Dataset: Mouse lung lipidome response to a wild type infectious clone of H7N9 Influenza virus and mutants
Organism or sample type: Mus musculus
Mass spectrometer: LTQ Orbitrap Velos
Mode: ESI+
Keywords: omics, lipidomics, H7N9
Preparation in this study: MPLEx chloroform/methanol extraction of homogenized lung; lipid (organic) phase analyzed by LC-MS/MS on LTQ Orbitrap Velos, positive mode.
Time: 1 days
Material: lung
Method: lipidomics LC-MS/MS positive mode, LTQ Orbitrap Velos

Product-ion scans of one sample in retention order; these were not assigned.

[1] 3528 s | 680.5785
663.581 100
575.560 74
662.544 40
408.326 37
409.330 34
382.337 28
383.308 21
381.347 20
574.516 18
407.385 17

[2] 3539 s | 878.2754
829.260 100
237.034 20
828.652 13
607.170 6
830.008 3
311.082 3
533.155 2

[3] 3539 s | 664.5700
608.422 100
647.593 95
342.297 41
343.282 25
629.601 21
341.310 21
552.383 15
646.828 15
607.448 13
362.277 6

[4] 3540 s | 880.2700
237.078 100
238.078 25
239.074 25
311.096 7
163.059 5
223.062 3
313.091 3
312.097 2

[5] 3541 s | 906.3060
829.249 100
888.940 37
429.165 36
887.794 23
824.732 20
504.518 18
562.372 16
721.805 12
846.619 12
842.892 12

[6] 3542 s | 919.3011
834.774 100
901.094 75
838.003 36
859.340 35
575.635 33
757.731 29
588.575 26
811.961 25
855.842 23
902.044 23

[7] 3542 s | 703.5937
184.072 100
340.291 26
339.287 24
364.258 4
314.274 3
365.263 3
313.272 3
266.283 3
267.286 2
109.101 2

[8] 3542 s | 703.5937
364.242 100
365.234 89
685.612 51
184.017 30
340.251 26
339.248 25
391.239 19
390.220 15
643.516 5
314.221 4

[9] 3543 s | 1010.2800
355.151 100
991.954 94
445.071 61
429.121 54
728.610 52
371.123 52
992.981 39
280.943 39
949.802 38
340.964 31

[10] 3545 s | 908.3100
831.181 100
355.135 19
429.152 19
848.872 14
889.910 13
813.599 12
865.267 12
890.665 11
371.199 11
306.075 8

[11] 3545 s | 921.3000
810.820 100
806.626 79
862.186 72
785.723 69
530.245 67
847.599 59
738.527 58
836.870 55
903.689 52
746.850 49

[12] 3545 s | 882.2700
237.078 100
239.074 54
238.078 45
240.075 9
163.059 5
313.094 5
311.095 4
223.062 3
312.096 3
241.070 3

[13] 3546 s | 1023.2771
1005.096 100
981.104 78
396.258 71
1005.704 65
968.739 59
520.651 51
711.772 51
959.908 51
413.370 50
861.614 49

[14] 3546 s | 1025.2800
964.502 100
1007.477 99
743.568 77
876.696 69
375.269 61
747.949 60
993.403 59
785.962 56
687.562 52
576.512 51

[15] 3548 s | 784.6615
146.981 100
184.072 56
601.512 48
579.531 44
725.501 11
441.235 4
124.999 2
264.267 2

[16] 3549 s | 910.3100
649.586 100
305.993 68
833.230 53
891.947 48
650.595 38
850.724 36
283.039 35
892.840 34
808.792 30
627.654 25

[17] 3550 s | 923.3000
838.654 100
905.893 82
863.470 71
841.538 52
904.938 34
594.600 33
815.215 30
529.445 26
709.530 25
663.526 23

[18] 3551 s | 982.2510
445.154 100
355.054 85
371.113 77
281.114 69
429.103 52
341.065 46
519.190 28
267.080 28
503.220 15
433.294 11

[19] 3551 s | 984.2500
355.075 100
445.075 66
340.975 58
343.024 45
372.158 43
282.088 38
371.160 38
281.038 37
429.156 36
373.103 34

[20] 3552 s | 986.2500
372.305 100
356.205 91
343.082 71
447.373 64
355.095 55
357.153 54
266.923 51
968.003 50
430.106 48
281.063 47

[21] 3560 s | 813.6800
184.013 100
753.599 31
628.615 24
754.594 14
795.858 13
184.960 11
752.583 5
629.614 5
794.777 4
627.598 2

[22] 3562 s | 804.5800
420.327 100
760.613 45
761.590 42
385.258 29
786.666 18
663.617 9
662.651 7
745.567 6
680.631 5
681.633 5

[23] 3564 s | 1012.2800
730.693 100
389.446 66
729.622 55
281.090 37
445.137 37
850.630 36
355.177 32
994.171 31
954.388 31
357.121 30

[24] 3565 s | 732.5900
591.607 100
183.981 38
393.282 22
365.236 14
394.290 14
392.266 12
714.617 12
364.238 9
366.249 7
368.291 5

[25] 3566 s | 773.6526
184.018 100
632.586 30
755.691 15
631.578 3
184.973 3
713.681 2

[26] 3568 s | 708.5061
551.325 100
495.263 74
607.387 56
184.072 19
663.449 12
439.201 4
185.076 4
186.076 2

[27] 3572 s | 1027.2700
1008.964 100
1009.784 90
967.591 40
969.828 35
950.842 32
647.584 29
811.805 27
965.943 26
648.519 25
624.533 23

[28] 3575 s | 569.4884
551.472 100
285.198 70
267.151 48
215.147 30
513.441 16
552.532 13
506.486 12
303.311 10
524.660 9
191.185 6

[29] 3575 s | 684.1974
359.027 100
341.016 64
355.068 61
221.083 35
429.086 33
225.041 31
149.044 30
285.008 22
239.093 17
299.060 17

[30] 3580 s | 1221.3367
1187.228 100
1162.023 76
1077.805 51
1166.736 34
1195.275 31
743.772 30
650.718 28
955.546 26
1164.036 26
1011.719 26

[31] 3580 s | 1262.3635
1245.989 100
1244.807 95
956.779 62
957.783 40
1180.083 32
1230.114 27
1020.756 25
663.136 21
1204.070 21
889.598 19

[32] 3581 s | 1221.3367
1186.443 100
1204.018 57
1203.201 54
1185.080 37
845.988 37
894.749 32
496.395 31
944.570 31
861.007 29
583.840 25

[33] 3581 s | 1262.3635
1244.818 100
1243.821 67
956.400 25
1012.710 20
533.543 10
1173.869 9
1106.113 8
918.773 8
964.132 7
1191.384 6

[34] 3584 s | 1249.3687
355.148 100
357.147 84
1187.437 81
430.161 55
341.085 55
429.086 54
503.235 42
431.129 41
356.140 38
371.183 29

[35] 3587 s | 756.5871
390.276 100
697.543 89
392.292 61
738.618 32
364.284 31
420.314 28
367.328 27
365.302 20
615.593 17
393.312 14

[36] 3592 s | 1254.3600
1191.373 100
431.099 27
340.925 22
432.182 19
507.241 17
355.181 16
1236.205 14
356.071 14
1027.217 14
506.129 13

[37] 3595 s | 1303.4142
996.969 100
1186.845 23
741.841 18
710.617 17
811.930 16
965.614 15
785.795 14
701.605 13
1059.807 13
964.778 13

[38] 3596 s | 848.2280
237.021 100
311.060 14
445.103 13
371.068 13
355.031 12
429.143 10
788.720 9
206.997 9
707.651 8
385.161 6

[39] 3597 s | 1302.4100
995.138 100
1285.053 43
1284.237 34
1147.629 31
835.533 28
1068.267 27
702.443 25
1175.974 23
1094.300 22
893.984 21

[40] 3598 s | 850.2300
237.078 100
238.078 27
239.074 23
184.072 6
311.096 5
223.062 3
355.068 3

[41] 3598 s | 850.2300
237.090 100
238.048 35
239.064 31
709.791 12
790.590 12
207.070 10
311.135 9
371.116 9
355.130 8
708.714 8

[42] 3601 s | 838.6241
778.631 100
653.631 97
184.028 57
779.641 41
654.621 14
777.629 8
791.641 6
756.637 6
652.629 6
780.642 4

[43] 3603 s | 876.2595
734.707 100
735.684 39
816.625 31
817.644 23
857.849 23
815.609 17
789.586 13
858.816 12
690.799 9
756.725 8

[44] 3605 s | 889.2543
829.651 100
870.816 42
801.677 37
871.730 36
807.813 33
830.695 30
828.652 29
704.719 25
804.703 19
183.950 18

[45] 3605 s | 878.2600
237.078 100
184.072 54
311.096 13
791.441 8
300.011 6
666.908 5
236.862 5
224.984 5
119.985 4
247.966 4

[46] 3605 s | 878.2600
829.169 100
736.756 27
237.072 18
818.656 18
819.690 15
791.650 15
859.880 13
860.781 12
311.162 9
801.395 9

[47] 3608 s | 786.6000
184.084 100
726.611 61
727.606 30
624.714 15
602.616 7
768.763 7
725.631 6
645.694 6
185.081 4
603.643 4

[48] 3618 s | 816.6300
183.992 100
184.958 19
773.613 13
757.557 9
816.632 9
675.637 6
798.833 5
185.989 5
756.549 5
631.630 4

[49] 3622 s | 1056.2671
355.128 100
445.122 79
446.239 73
341.042 71
356.076 63
1039.304 61
1040.156 59
429.138 59
430.135 47
372.131 45

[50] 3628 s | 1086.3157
1038.379 100
355.123 33
1052.404 25
429.134 25
503.229 17
1037.603 17
430.051 12
341.117 11
356.111 11
267.084 11

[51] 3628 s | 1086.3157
1037.208 100
355.030 56
429.187 43
503.123 34
1051.351 29
281.015 26
371.147 17
445.199 15
1035.978 12
341.098 12

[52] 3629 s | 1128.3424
1110.933 100
1110.088 61
835.669 46
888.761 40
771.881 26
941.015 26
700.117 22
871.530 21
752.296 19
500.482 19

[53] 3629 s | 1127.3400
1108.981 100
1110.067 89
802.697 50
1080.233 46
672.867 44
897.801 42
1067.637 40
471.736 39
1036.341 36
923.473 34

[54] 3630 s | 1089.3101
1040.411 100
1054.460 26
1039.457 22
356.141 18
355.174 18
429.152 12
504.145 12
431.117 10
432.220 10
430.232 10

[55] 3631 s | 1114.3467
355.106 100
429.064 67
281.009 49
430.149 47
503.093 43
1038.286 42
356.228 41
1052.325 26
282.033 24
371.122 23

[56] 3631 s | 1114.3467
1068.769 100
355.096 83
503.044 53
1037.247 53
429.162 50
281.032 38
371.103 25
1051.307 20
577.133 20
341.075 17

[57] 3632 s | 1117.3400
355.080 100
1040.306 59
430.222 47
357.144 40
429.101 38
1054.378 34
356.138 30
281.194 28
503.243 24
504.255 22

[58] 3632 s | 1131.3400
629.628 100
1112.966 98
1087.838 84
645.160 80
1096.097 69
1046.681 68
535.074 66
1071.771 64
451.435 52
918.751 49

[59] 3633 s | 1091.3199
264.267 100
652.593 86
816.275 79
761.157 70
252.264 67
881.626 67
340.820 66
1073.274 64
513.457 63
582.308 62

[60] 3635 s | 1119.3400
632.724 100
357.132 68
505.150 47
355.138 43
280.952 41
614.831 41
431.189 39
432.147 36
957.897 35
507.274 32

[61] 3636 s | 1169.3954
1070.778 100
1069.827 19
1071.855 18
1096.907 14
835.827 8
836.797 4
861.704 4
733.061 3
1114.814 3
1152.363 3

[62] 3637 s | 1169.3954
1069.784 100
1070.672 27
1068.829 20
1013.694 5
1096.929 5
1151.302 3
1095.926 3

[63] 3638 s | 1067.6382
899.451 100
955.513 97
843.389 89
787.325 19
1011.574 16

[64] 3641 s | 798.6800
657.640 100
780.735 76
184.014 54
739.533 50
755.697 22
618.686 12
575.646 12
544.383 10
516.447 9
534.488 8

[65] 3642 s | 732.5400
184.057 100
591.643 98
676.297 38
393.327 12
365.288 10
394.325 9
714.680 8
677.336 8
392.271 8
364.276 6

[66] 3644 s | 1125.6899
1067.782 100
1108.082 34
1107.189 21
1067.124 15
1073.387 15
1065.764 13
1080.894 12
1093.988 10
1109.339 10
810.793 9

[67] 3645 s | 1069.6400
901.457 100
957.519 98
845.395 87
844.391 52
900.453 44
956.517 24
789.332 16
1013.581 16
788.329 14
843.391 7

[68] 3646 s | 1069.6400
1013.614 100
1012.731 18
957.607 16
1014.441 6
956.634 5

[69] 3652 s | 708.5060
551.325 100
607.387 65
495.263 61
184.072 24
663.449 16
185.076 6
439.199 4
186.076 3

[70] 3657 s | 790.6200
184.050 100
605.619 96
185.032 31
186.050 16
649.579 12
772.830 11
747.626 8

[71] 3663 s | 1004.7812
625.614 100
624.629 96
623.659 38
986.925 31
723.708 22
601.554 19
942.063 17
835.943 13
986.028 12
960.072 11

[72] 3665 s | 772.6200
184.081 100
631.655 49
713.522 6
754.747 5
729.605 5
532.442 5
712.477 3
753.931 2

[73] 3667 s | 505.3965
487.521 100
460.380 49
488.444 29
447.357 22
469.494 22
486.858 21
445.363 20
417.143 17
283.111 14
223.150 13

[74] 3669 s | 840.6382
655.610 100
183.983 49
780.648 18
781.703 5
822.781 4
779.564 4
656.556 3
654.601 3
793.627 2
782.643 2

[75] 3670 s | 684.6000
359.027 100
355.068 78
429.086 70
341.016 59
221.083 39
225.042 35
149.044 25
239.093 17
299.060 17
281.049 13

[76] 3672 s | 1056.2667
355.020 100
371.037 98
445.094 94
340.975 59
429.065 50
280.988 36
519.107 24
266.981 22
503.100 18
324.961 15

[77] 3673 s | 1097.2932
1080.066 100
1023.921 85
1078.079 74
1061.852 71
1038.638 70
1041.801 57
881.831 49
809.708 49
1068.875 43
1039.825 42

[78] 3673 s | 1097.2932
1079.176 100
1080.055 48
835.808 33
1037.075 30
841.833 26
1037.814 24
935.716 17
1019.990 16
1034.186 16
1020.788 15

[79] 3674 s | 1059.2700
355.046 100
371.074 96
372.098 89
356.036 80
446.164 70
577.669 69
447.111 67
431.053 62
341.081 62
445.076 57

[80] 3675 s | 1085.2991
355.151 100
1066.994 94
446.133 70
429.155 68
267.060 65
445.078 64
371.130 62
281.205 54
356.119 53
372.103 44

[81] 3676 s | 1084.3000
355.026 100
371.162 96
429.170 91
445.113 87
341.046 65
1066.041 34
281.085 32
628.655 30
267.019 27
1027.584 27

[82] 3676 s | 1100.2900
1100.292 100
1082.091 54
825.964 31
981.979 26
498.263 24
1040.868 23
1089.265 22
327.084 20
955.042 20
811.909 20

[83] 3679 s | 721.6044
184.072 100
185.076 26
186.077 12
598.546 5
124.999 2
100.112 2

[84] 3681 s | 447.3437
289.081 100
141.057 61
307.189 26
99.085 15
85.118 15
148.964 5
431.143 3
287.781 2

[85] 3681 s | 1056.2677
355.051 100
371.097 64
445.231 62
267.047 52
341.149 46
357.090 46
281.121 44
356.106 42
372.011 36
373.267 33

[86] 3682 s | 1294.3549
1260.295 100
1249.003 15
800.487 13
504.183 13
1183.391 9
666.563 8
659.543 8
1179.211 7
1215.635 7
1191.433 6

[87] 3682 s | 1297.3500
1262.471 100
356.099 56
1261.558 35
1237.211 32
950.077 25
1153.132 18
941.817 16
1112.209 16
1040.366 15
593.752 14

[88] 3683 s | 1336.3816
824.084 100
976.945 83
1154.384 79
1149.297 75
637.725 66
1320.088 63
1319.484 57
1032.804 55
627.715 53
591.483 46

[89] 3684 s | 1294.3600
1259.492 100
1258.848 24
429.307 24
1276.120 22
1238.779 19
1035.681 16
355.239 15
415.281 13
1020.930 12
369.189 11

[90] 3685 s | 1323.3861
1261.479 100
355.118 62
503.252 45
504.123 44
430.099 37
429.177 32
1306.349 25
372.325 23
357.211 19
1039.436 17

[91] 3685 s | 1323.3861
1260.352 100
429.151 98
355.090 98
504.222 30
415.148 24
281.005 22
1076.484 22
342.030 19
372.174 18
503.111 16

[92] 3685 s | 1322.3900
1259.425 100
355.134 75
503.181 70
429.256 62
281.096 38
341.108 35
445.218 24
577.255 17
415.131 14
1037.489 11

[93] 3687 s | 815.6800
183.970 100
184.968 22
797.734 20
796.714 14
185.993 5

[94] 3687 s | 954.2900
237.078 100
238.078 31
239.074 23
223.063 7
933.218 4
110.007 4
292.753 4
635.748 4
118.032 4
666.652 3

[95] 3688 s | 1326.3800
1263.324 100
431.164 81
357.249 69
429.325 66
505.353 62
504.346 59
281.196 45
502.968 43
1262.441 37
506.158 33

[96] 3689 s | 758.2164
299.060 100
281.050 78
359.027 72
149.044 69
415.034 54
341.016 50
355.068 46
221.083 44
225.042 32
184.072 30

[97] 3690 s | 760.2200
184.072 100
299.060 38
281.049 30
149.044 29
417.032 22
359.026 20
221.083 19
301.057 19
355.068 18
361.024 16

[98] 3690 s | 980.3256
903.322 100
600.553 85
599.770 35
281.027 17
962.145 13
428.997 12
696.436 12
919.976 11
282.335 10
269.222 10

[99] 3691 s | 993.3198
829.856 100
493.494 75
797.794 40
810.632 38
974.954 33
975.591 29
869.947 25
976.895 24
875.769 24
691.661 24

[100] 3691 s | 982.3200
905.323 100
836.695 69
835.860 53
965.715 21
963.715 20
922.732 19
964.894 14
926.193 14
429.905 13
290.252 12
